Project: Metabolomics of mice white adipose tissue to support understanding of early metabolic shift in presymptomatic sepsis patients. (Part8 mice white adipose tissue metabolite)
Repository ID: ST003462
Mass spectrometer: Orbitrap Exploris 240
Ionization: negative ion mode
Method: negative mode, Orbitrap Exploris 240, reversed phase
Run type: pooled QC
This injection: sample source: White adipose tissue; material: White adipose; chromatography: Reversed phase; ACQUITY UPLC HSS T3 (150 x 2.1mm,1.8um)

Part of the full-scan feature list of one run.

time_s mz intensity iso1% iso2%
511 215.868 1.4e6 - -
511 125.873 1.4e6 - -
511 211.918 1.4e6 - -
511 127.870 8.9e5 - -
511 217.866 8.6e5 - -
511 227.894 7.5e5 - -
511 201.889 4.3e5 - -
511 207.837 2.9e5 - -
511 101.941 2.9e5 - -
511 205.840 2.7e5 - -
511 157.899 2.5e5 - -
511 265.148 4.2e6 14 4
511 333.135 2.2e5 - -
512 68.996 1.2e6 - -
513 224.896 4.8e5 - -
513 148.879 3.9e5 - -
513 238.875 3.3e5 - -
515 297.153 2.1e6 18 4
515 68.996 1.2e6 - -
516 180.973 4.3e5 - -
518 169.925 2.4e5 - -
519 248.904 3.2e5 - -
521 225.897 2.2e6 - -
521 100.934 1.5e6 - -
521 137.899 7.9e5 - -
521 234.924 4.8e5 - -
521 203.886 2.7e5 - -
521 158.908 2.3e5 - -
522 68.996 1.1e6 - -
522 313.239 2.3e5 26 -
522 206.973 1.1e6 - -
522 192.993 4.1e5 - -
526 68.996 1.4e6 - -
526 100.934 1.8e6 - -
527 556.228 2.1e6 - -
527 546.199 9.0e5 - -
528 552.234 1.0e6 30 17
528 912.507 7.7e5 69 50
528 625.223 6.2e5 32 29
528 541.264 3.8e5 24 91
528 579.218 3.7e5 39 -
528 496.284 3.7e5 - -
528 110.976 2.9e5 - -
529 411.305 5.2e7 26 4
529 457.311 4.3e7 29 5
529 823.618 1.3e7 54 16
529 525.299 4.8e6 28 5
529 474.301 4.7e6 29 4
529 447.282 4.6e6 25 30
529 845.600 2.9e6 56 13
529 479.293 2.6e6 27 6
529 68.996 2.3e6 - -
529 202.079 1.9e6 17 -
529 511.230 1.6e6 35 8
529 723.482 1.5e6 52 19
529 876.530 1.2e6 69 21
529 470.288 1.1e6 27 -
529 859.595 9.5e5 45 39
529 923.544 7.6e5 63 38
529 540.234 7.1e5 42 -
529 536.171 5.9e5 - -
529 130.944 5.5e5 - -
529 132.868 5.5e5 - -
529 657.161 5.1e5 36 28
529 421.227 5.0e5 27 -
529 410.299 4.5e5 - -
529 537.176 4.1e5 - -
529 538.166 3.4e5 - -
529 737.498 3.4e5 41 -
529 456.304 3.4e5 - -
529 523.289 3.1e5 36 -
529 539.174 2.9e5 - -
529 913.585 2.8e5 74 -
529 91.626 2.7e5 - -
529 265.148 2.4e5 - -
529 598.240 2.3e5 56 -
529 822.613 2.3e5 - -
529 403.953 2.3e5 - -
530 311.169 2.0e6 20 4
530 557.234 1.3e6 28 31
530 547.281 7.4e5 29 -
530 299.919 6.9e5 - -
530 501.202 2.2e5 42 -
530 547.205 3.9e5 - -
530 693.211 2.9e5 36 33
530 725.149 2.2e5 127 -
531 102.949 4.4e5 - -
531 548.197 3.1e5 - -
532 309.174 3.9e6 14 2
536 532.020 3.1e6 37 23
536 521.991 1.2e6 36 47
536 544.997 2.4e5 40 27
536 530.025 2.2e5 - -
537 100.934 1.0e6 - -
538 311.169 4.2e6 19 4
538 379.156 2.5e5 - -
543 68.996 1.3e6 - -
543 408.101 2.6e5 23 -
545 353.200 2.2e6 17 4
545 68.996 1.4e6 - -
545 393.250 3.7e5 27 -
545 436.132 9.6e5 22 29
545 446.161 8.3e5 22 -
545 472.109 5.1e5 22 62
545 459.139 2.4e5 31 -
545 495.115 2.4e5 29 34
546 100.934 1.7e6 - -
549 443.332 3.7e5 26 -
549 532.220 2.2e5 30 36
551 100.934 2.0e6 - -
551 125.873 1.5e6 - -
551 421.227 3.3e6 24 4
552 397.227 1.0e6 18 -
556 408.101 3.9e5 21 36
557 398.072 7.4e5 22 61
557 441.253 8.0e5 24 -
562 100.934 1.1e6 - -
562 485.279 4.6e5 31 -
566 293.179 1.9e6 13 4
566 529.306 3.3e5 23 -
566 100.934 2.1e6 - -
566 482.166 2.6e5 19 43
567 393.172 2.8e5 31 -
568 325.184 4.7e6 19 4
568 68.996 1.2e6 - -
574 68.996 1.2e6 - -
576 100.934 1.9e6 - -
580 68.996 1.2e6 - -
580 102.949 3.9e5 - -
581 100.934 2.0e6 - -
591 68.996 1.2e6 - -
597 100.934 1.9e6 - -
597 337.206 8.8e5 18 -
599 606.039 6.0e5 41 28
599 596.010 2.5e5 46 61
603 339.200 2.0e6 21 4
603 68.996 1.3e6 - -
603 328.099 3.1e5 20 -
607 100.934 2.2e6 - -
616 100.934 1.8e6 - -
616 381.232 4.9e5 20 -
626 100.934 1.1e6 - -
628 100.934 1.1e6 - -
628 425.258 3.4e5 21 -
635 100.934 1.9e6 - -
637 100.934 1.0e6 - -
639 100.934 1.2e6 - -
647 100.934 1.9e6 - -
653 100.934 1.1e6 - -
655 68.996 1.1e6 - -
656 100.934 1.9e6 - -
657 125.873 1.5e6 - -
660 100.934 1.1e6 - -
662 68.996 1.2e6 - -
676 100.934 2.0e6 - -
681 68.996 1.1e6 - -
683 68.996 1.1e6 - -
686 100.934 2.1e6 - -
692 68.996 1.1e6 - -
699 68.996 1.1e6 - -
701 100.934 1.1e6 - -
707 100.934 1.7e6 - -
708 102.949 4.0e5 - -
718 100.934 1.2e6 - -
722 100.934 1.2e6 - -
726 100.934 2.2e6 - -
736 100.934 2.1e6 - -
736 119.908 2.4e5 - -
745 100.934 1.8e6 - -
750 100.934 1.1e6 - -
752 100.934 1.2e6 - -
757 100.934 1.8e6 - -
766 100.934 2.0e6 - -
801 68.996 1.1e6 - -
814 68.996 1.1e6 - -
835 102.949 4.0e5 - -
844 68.996 1.1e6 - -
859 68.996 1.2e6 - -
863 68.996 1.3e6 - -
865 474.192 3.2e5 24 -
866 100.934 2.4e6 - -
866 412.192 8.2e5 26 -
866 464.164 2.4e5 25 -
866 425.170 2.2e5 24 -
868 68.996 1.4e6 - -
870 68.996 1.3e6 - -
874 68.996 1.1e6 - -
897 100.934 2.4e6 - -
